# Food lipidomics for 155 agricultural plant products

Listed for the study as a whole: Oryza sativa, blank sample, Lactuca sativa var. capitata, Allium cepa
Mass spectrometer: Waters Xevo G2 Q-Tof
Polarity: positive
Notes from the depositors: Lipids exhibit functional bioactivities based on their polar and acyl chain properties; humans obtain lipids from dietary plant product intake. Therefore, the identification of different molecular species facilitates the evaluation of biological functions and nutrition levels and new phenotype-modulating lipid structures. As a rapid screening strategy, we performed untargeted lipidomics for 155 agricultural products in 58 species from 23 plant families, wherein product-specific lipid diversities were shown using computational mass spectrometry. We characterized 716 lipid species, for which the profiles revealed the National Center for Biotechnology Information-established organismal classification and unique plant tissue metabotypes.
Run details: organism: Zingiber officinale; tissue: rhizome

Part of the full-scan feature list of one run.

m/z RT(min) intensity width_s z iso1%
167.035 10.29 3.9e2 4 - -
427.384 10.29 3.6e2 3 - -
139.124 10.30 6.7e2 2 - -
575.482 10.30 3.9e2 2 - -
982.728 10.30 6.3e2 4 1 71
111.092 10.31 1.0e3 2 - -
169.132 10.32 1.0e3 1 - -
190.957 10.32 7.5e2 12 - -
199.168 10.32 5.4e2 2 - -
575.511 10.32 4.0e2 2 - -
128.109 10.32 6.7e2 1 - -
129.103 10.32 4.3e2 5 - -
183.149 10.33 4.7e2 6 - -
983.731 10.33 3.6e2 2 - -
149.930 10.34 7.7e2 2 - -
125.112 10.34 3.4e2 1 - -
427.378 10.34 5.6e2 4 - -
575.501 10.35 6.1e2 2 - -
151.125 10.35 3.9e2 3 - -
188.956 10.35 4.9e2 3 - -
188.958 10.36 8.9e2 22 - -
169.130 10.36 6.2e2 4 - -
279.158 10.36 3.3e2 1 - -
155.112 10.37 4.4e2 4 - -
170.129 10.38 8.9e2 12 - -
982.707 10.38 4.6e2 2 - -
758.565 10.38 6.3e2 3 - -
999.923 10.38 4.2e2 2 - -
199.165 10.39 3.8e2 4 - -
691.509 10.39 3.6e2 2 - -
199.169 10.40 5.2e2 1 - -
183.150 10.40 6.5e2 8 - -
691.495 10.40 3.7e2 2 - -
714.510 10.40 5.9e2 6 - -
666.717 10.40 3.9e2 2 - -
960.894 10.41 1.5e3 5 1 84
151.124 10.41 4.6e2 2 - -
392.288 10.41 3.9e2 5 - -
207.156 10.42 4.5e2 2 - -
139.127 10.42 3.8e2 4 - -
199.174 10.42 4.9e2 1 - -
156.140 10.42 3.4e2 3 - -
118.087 10.43 3.4e2 3 - -
962.902 10.44 3.9e2 2 - -
599.507 10.44 3.4e2 2 - -
391.288 10.44 1.0e3 2 - -
149.929 10.44 8.0e2 1 - -
575.500 10.44 6.3e2 1 - -
125.107 10.44 5.3e2 5 - -
716.514 10.45 4.2e2 2 - -
167.033 10.45 4.0e2 2 - -
690.505 10.46 7.2e2 6 - -
427.376 10.46 3.8e2 2 - -
338.345 10.46 3.3e2 2 - -
986.914 10.46 3.6e2 6 - -
171.152 10.47 4.8e2 2 - -
392.287 10.47 3.5e2 6 - -
695.462 10.47 3.3e2 2 - -
575.501 10.48 5.6e2 1 - -
427.387 10.48 4.2e2 2 - -
151.124 10.48 4.3e2 4 - -
782.574 10.51 4.6e2 4 - -
961.899 10.51 4.3e2 1 - -
690.512 10.51 5.4e2 3 - -
1160.095 10.52 4.2e2 1 - -
714.503 10.52 7.7e2 5 - -
673.494 10.52 5.6e2 2 - -
301.218 10.52 4.7e2 3 - -
147.930 10.53 6.2e2 3 - -
338.342 10.53 3.2e2 4 - -
982.725 10.54 3.6e2 2 - -
863.859 10.55 5.1e2 3 - -
1053.015 10.55 5.7e2 8 1 77
758.571 10.55 4.6e2 3 - -
190.955 10.56 6.9e2 2 - -
690.502 10.57 9.0e2 4 - -
170.133 10.57 8.6e2 5 - -
155.115 10.57 3.4e2 2 - -
183.148 10.58 5.8e2 5 - -
697.489 10.58 5.6e2 2 - -
1012.911 10.58 4.4e2 2 1 58
863.875 10.58 3.4e2 2 - -
575.500 10.58 3.2e2 3 - -
391.287 10.59 1.1e3 4 - -
149.025 10.60 8.9e2 10 - -
691.505 10.60 3.8e2 3 - -
171.144 10.61 6.6e2 2 - -
167.034 10.61 4.5e2 4 - -
862.830 10.61 3.2e2 2 - -
391.280 10.61 1.7e3 4 - -
190.965 10.61 4.6e2 2 - -
714.512 10.62 7.2e2 2 - -
251.163 10.62 4.6e2 2 - -
169.134 10.62 1.0e3 2 - -
1012.928 10.62 6.9e2 1 - -
427.379 10.62 5.5e2 5 - -
824.761 10.62 3.8e2 3 - -
714.500 10.64 5.8e2 4 - -
183.141 10.64 4.9e2 2 - -
450.349 10.64 4.2e2 2 - -
936.875 10.64 3.9e2 2 - -
758.547 10.64 7.2e2 1 - -
183.152 10.64 5.0e2 2 - -
114.093 10.64 4.7e2 7 - -
974.894 10.64 4.6e2 4 - -
155.123 10.64 3.6e2 3 - -
149.933 10.65 9.9e2 17 - -
690.507 10.65 7.8e2 5 - -
183.148 10.65 6.0e2 4 - -
190.959 10.66 8.5e2 7 - -
975.921 10.66 3.3e2 2 - -
976.904 10.66 4.4e2 2 - -
758.573 10.67 3.2e2 1 - -
983.732 10.67 4.2e2 2 - -
151.122 10.67 4.0e2 5 - -
1052.989 10.67 3.7e2 2 - -
427.364 10.67 3.6e2 2 - -
392.280 10.68 3.2e2 2 - -
279.159 10.68 4.6e2 4 - -
188.959 10.68 8.7e2 12 - -
207.161 10.69 6.0e2 2 - -
974.913 10.69 5.3e2 3 - -
782.566 10.69 4.0e2 2 - -
129.104 10.70 3.8e2 4 - -
167.032 10.71 6.2e2 1 - -
1128.082 10.71 4.5e2 4 - -
338.339 10.71 4.6e2 2 - -
1127.063 10.71 6.4e2 2 - -
125.110 10.72 6.4e2 2 - -
695.463 10.72 4.4e2 1 1 37
758.564 10.73 3.9e2 4 - -
690.498 10.73 8.9e2 5 - -
427.377 10.73 4.8e2 3 - -
151.125 10.73 3.5e2 5 - -
1245.079 10.75 3.9e2 2 - -
190.952 10.75 6.9e2 2 - -
1127.053 10.75 6.0e2 2 1 111
301.217 10.75 4.5e2 3 - -
392.289 10.76 5.1e2 3 - -
190.964 10.76 3.7e2 3 - -
158.153 10.76 3.2e2 2 - -
301.213 10.76 3.9e2 6 - -
1245.059 10.77 5.5e2 4 - -
149.030 10.77 5.1e2 2 - -
758.558 10.77 5.0e2 2 - -
167.035 10.77 4.8e2 3 - -
979.859 10.77 3.7e2 1 - -
575.502 10.77 3.6e2 5 - -
691.511 10.77 3.5e2 8 - -
149.931 10.78 1.0e3 5 - -
279.155 10.78 5.5e2 1 - -
978.842 10.78 3.5e2 3 - -
1127.081 10.80 5.0e2 2 - -
139.123 10.80 4.7e2 2 - -
128.108 10.81 6.9e2 3 - -
129.101 10.81 5.6e2 3 - -
691.498 10.81 4.0e2 2 - -
151.122 10.81 3.4e2 3 - -
147.932 10.82 1.0e3 11 - -
714.513 10.82 4.6e2 1 - -
978.877 10.82 4.4e2 3 - -
190.957 10.83 7.5e2 2 - -
1244.086 10.83 4.4e2 1 - -
979.928 10.83 6.2e2 3 - -
979.873 10.83 4.9e2 2 - -
824.764 10.84 4.2e2 3 - -
149.027 10.85 5.1e2 2 - -
190.961 10.85 5.0e2 2 - -
156.137 10.85 3.7e2 3 - -
599.494 10.85 3.5e2 1 - -
978.890 10.86 7.0e2 4 - -
149.930 10.86 6.6e2 5 - -
129.105 10.86 3.7e2 3 - -
151.123 10.87 5.3e2 2 - -
183.152 10.87 5.3e2 3 - -
111.092 10.87 8.5e2 3 - -
170.129 10.87 1.5e3 8 - -
978.916 10.87 4.3e2 2 - -
575.498 10.87 3.3e2 5 - -
169.131 10.88 6.4e2 2 - -
714.494 10.88 5.9e2 5 - -
171.148 10.88 4.2e2 3 - -
978.901 10.89 7.9e2 2 - -
190.958 10.89 6.1e2 2 - -
691.504 10.90 4.9e2 4 - -
392.282 10.90 4.5e2 1 - -
188.964 10.90 5.9e2 3 - -
147.935 10.90 5.6e2 4 - -
988.928 10.90 4.9e2 1 1 86
978.867 10.90 3.3e2 1 - -
149.023 10.91 8.1e2 11 - -
125.109 10.91 5.0e2 2 - -
170.131 10.92 8.8e2 5 - -
301.219 10.92 3.3e2 2 - -
155.120 10.93 4.2e2 3 - -
575.508 10.93 4.7e2 4 - -
950.904 10.93 4.0e2 2 - -
690.504 10.94 9.6e2 2 - -
988.911 10.94 4.3e2 2 - -
169.130 10.95 1.0e3 1 - -
871.545 10.96 4.1e2 1 - -
392.285 10.96 5.1e2 4 - -
301.222 10.96 4.7e2 1 - -
149.933 10.97 6.9e2 8 - -
427.386 10.97 3.3e2 4 - -
139.124 10.98 4.5e2 2 - -
183.146 10.98 5.5e2 3 - -
697.475 10.99 4.7e2 2 - -
190.959 10.99 6.3e2 5 - -
149.928 11.00 7.0e2 3 - -
690.508 11.00 9.1e2 5 - -
147.931 11.00 9.0e2 4 - -
125.105 11.00 4.4e2 2 - -
715.525 11.00 4.0e2 2 - -
301.217 11.02 6.1e2 3 - -
197.161 11.02 3.4e2 1 - -
139.126 11.02 3.5e2 2 - -
167.035 11.03 5.8e2 2 - -
690.525 11.03 3.3e2 3 - -
183.152 11.04 4.8e2 5 - -
391.283 11.04 2.0e3 4 - -
714.507 11.04 4.5e2 7 - -
188.959 11.05 8.9e2 9 - -
142.121 11.05 4.8e2 2 - -
169.134 11.06 1.1e3 4 - -
147.933 11.06 9.1e2 4 - -
338.340 11.06 6.4e2 1 - -
111.118 11.06 4.4e2 2 - -
690.500 11.06 4.2e2 3 - -
171.150 11.07 5.3e2 3 - -
697.466 11.07 3.4e2 1 - -
129.101 11.07 3.3e2 5 - -
301.214 11.07 3.5e2 2 - -
125.108 11.08 5.6e2 6 - -
758.571 11.09 3.7e2 3 - -
139.125 11.09 3.3e2 4 - -
890.887 11.09 1.6e3 6 1 89
111.092 11.09 6.0e2 10 - -
170.132 11.10 1.4e3 2 - -
714.525 11.10 4.4e2 2 - -
190.959 11.10 8.6e2 9 - -
391.288 11.12 8.2e2 2 - -
892.889 11.12 4.9e2 4 - -
392.291 11.12 4.2e2 3 - -
171.145 11.13 4.7e2 2 - -
691.502 11.13 4.5e2 3 - -
155.118 11.13 4.1e2 2 - -
149.931 11.13 8.7e2 10 - -
151.125 11.13 6.3e2 1 - -
183.150 11.13 5.4e2 3 - -
427.381 11.13 4.5e2 8 - -
128.107 11.14 4.8e2 7 - -
758.572 11.14 4.3e2 3 - -
690.511 11.14 7.0e2 6 - -
871.575 11.17 4.2e2 1 - -
279.160 11.17 3.6e2 2 - -
1067.027 11.18 8.0e2 3 - -
142.124 11.18 3.5e2 3 - -
714.494 11.18 4.7e2 2 - -
301.229 11.18 4.3e2 1 - -
188.956 11.19 6.7e2 4 - -
714.506 11.19 4.8e2 4 - -
183.149 11.20 5.8e2 5 - -
199.168 11.20 4.1e2 1 - -
169.133 11.20 1.1e3 2 - -
1068.048 11.20 3.6e2 2 - -
114.091 11.21 4.6e2 6 - -
188.962 11.22 9.0e2 4 - -
1068.024 11.22 7.2e2 4 - -
151.124 11.22 5.8e2 7 - -
392.275 11.22 3.7e2 3 - -
427.374 11.22 3.5e2 3 - -
279.155 11.22 3.5e2 5 - -
149.024 11.23 7.6e2 9 - -
279.162 11.23 5.9e2 2 - -
1067.009 11.24 7.0e2 2 - -
758.555 11.24 3.9e2 5 - -
128.111 11.24 4.6e2 2 - -
207.151 11.24 4.2e2 3 - -
128.106 11.25 5.8e2 7 - -
149.929 11.25 7.9e2 2 - -
1067.020 11.25 8.8e2 2 - -
954.896 11.26 4.4e2 6 1 70
147.932 11.27 1.1e3 10 - -
695.481 11.27 5.9e2 3 - -
1067.049 11.27 5.6e2 3 - -
782.575 11.27 3.5e2 4 - -
190.962 11.28 5.4e2 2 - -
167.032 11.28 5.5e2 3 - -
690.507 11.29 7.3e2 8 - -
125.107 11.29 3.6e2 2 - -
1245.050 11.30 6.2e2 2 - -
695.464 11.30 4.0e2 3 - -
142.123 11.30 3.7e2 3 - -
167.039 11.30 3.7e2 3 - -
188.959 11.30 6.7e2 5 - -
1068.033 11.31 6.1e2 5 - -
169.134 11.31 1.0e3 13 - -
129.105 11.31 5.3e2 3 - -
427.371 11.31 3.3e2 3 - -
235.167 11.32 3.2e2 2 - -
129.102 11.33 4.6e2 2 - -
1067.007 11.33 6.7e2 3 1 61
111.093 11.34 4.8e2 4 - -
391.275 11.35 1.0e3 3 - -
1245.071 11.35 6.5e2 2 1 71
167.036 11.35 3.5e2 5 - -
171.148 11.35 5.6e2 2 - -
155.116 11.35 5.2e2 1 - -
1244.044 11.35 1.0e3 3 1 59
392.288 11.35 5.7e2 2 - -
301.217 11.35 4.4e2 5 - -
1244.063 11.36 7.7e2 6 - -
171.152 11.36 5.6e2 3 - -
695.452 11.36 3.4e2 1 - -
139.121 11.36 6.7e2 1 - -
427.381 11.36 5.2e2 5 - -
128.107 11.36 5.0e2 7 - -
575.502 11.36 3.9e2 2 - -
125.106 11.36 3.9e2 4 - -
338.343 11.37 4.5e2 4 - -
129.105 11.38 5.7e2 2 - -
391.283 11.38 1.2e3 17 - -
690.499 11.38 5.5e2 2 - -
147.931 11.38 1.0e3 5 - -
391.286 11.39 9.2e2 3 - -
114.093 11.39 3.6e2 4 - -
155.117 11.39 3.4e2 7 - -
1244.032 11.39 6.5e2 2 - -
188.959 11.40 7.2e2 4 - -
171.148 11.40 5.3e2 1 - -
691.510 11.40 3.3e2 3 - -
149.932 11.40 7.8e2 11 - -
1244.077 11.40 5.9e2 4 - -
125.109 11.40 5.5e2 2 - -
170.130 11.41 9.0e2 6 - -
190.958 11.42 6.0e2 5 - -
1069.009 11.42 4.0e2 1 - -
207.165 11.42 3.8e2 4 - -
758.577 11.42 6.7e2 2 - -
714.510 11.42 3.9e2 2 - -
392.284 11.42 3.7e2 3 - -
129.104 11.43 4.4e2 3 - -
1067.038 11.43 3.7e2 2 - -
183.151 11.44 4.4e2 6 - -
1197.087 11.45 3.8e2 1 - -
1195.141 11.45 1.2e3 4 1 76
391.278 11.45 1.2e3 3 - -
690.499 11.45 7.2e2 6 - -
714.523 11.45 3.4e2 3 - -
188.957 11.46 9.1e2 11 - -
114.091 11.46 4.0e2 4 - -
1286.008 11.46 4.3e2 3 1 45
111.093 11.48 6.7e2 5 - -
151.121 11.48 3.7e2 4 - -
301.216 11.49 4.1e2 2 - -
392.290 11.49 5.7e2 2 - -
1197.118 11.49 3.4e2 3 - -
139.124 11.50 4.4e2 10 - -
170.127 11.50 1.1e3 2 - -
690.524 11.50 8.8e2 2 - -
125.107 11.50 3.7e2 7 - -
391.287 11.51 1.1e3 2 - -
149.024 11.51 8.4e2 12 - -
167.034 11.51 5.0e2 1 - -
301.220 11.51 3.5e2 2 - -
170.153 11.52 6.5e2 2 - -
169.137 11.52 5.5e2 4 - -
149.933 11.52 6.7e2 2 - -
199.171 11.52 3.3e2 2 - -
714.502 11.53 5.6e2 3 - -
170.131 11.54 8.1e2 4 - -
125.108 11.54 3.6e2 4 - -
129.100 11.54 3.5e2 2 - -
190.960 11.55 1.2e3 1 - -
338.338 11.57 3.4e2 2 - -
128.107 11.57 6.2e2 4 - -
158.154 11.57 3.6e2 2 - -
714.502 11.58 7.5e2 3 1 61
169.134 11.58 6.7e2 3 - -
690.511 11.58 5.9e2 7 - -
171.149 11.58 5.2e2 2 - -
427.374 11.58 4.6e2 3 - -
758.567 11.59 4.0e2 2 - -
392.284 11.59 3.8e2 4 - -
756.563 11.59 3.4e2 2 - -
125.106 11.60 5.2e2 3 - -
139.124 11.60 4.2e2 5 - -
427.380 11.60 4.0e2 2 - -
391.284 11.61 1.2e3 9 - -
169.131 11.61 8.9e2 2 - -
188.961 11.61 4.9e2 2 - -
758.551 11.62 3.3e2 3 - -
129.101 11.63 4.1e2 6 - -
167.031 11.63 4.5e2 3 - -
170.129 11.63 1.1e3 7 - -
151.126 11.63 3.4e2 2 - -
171.148 11.64 4.4e2 4 - -
690.501 11.64 4.1e2 1 - -
149.931 11.64 7.8e2 13 - -
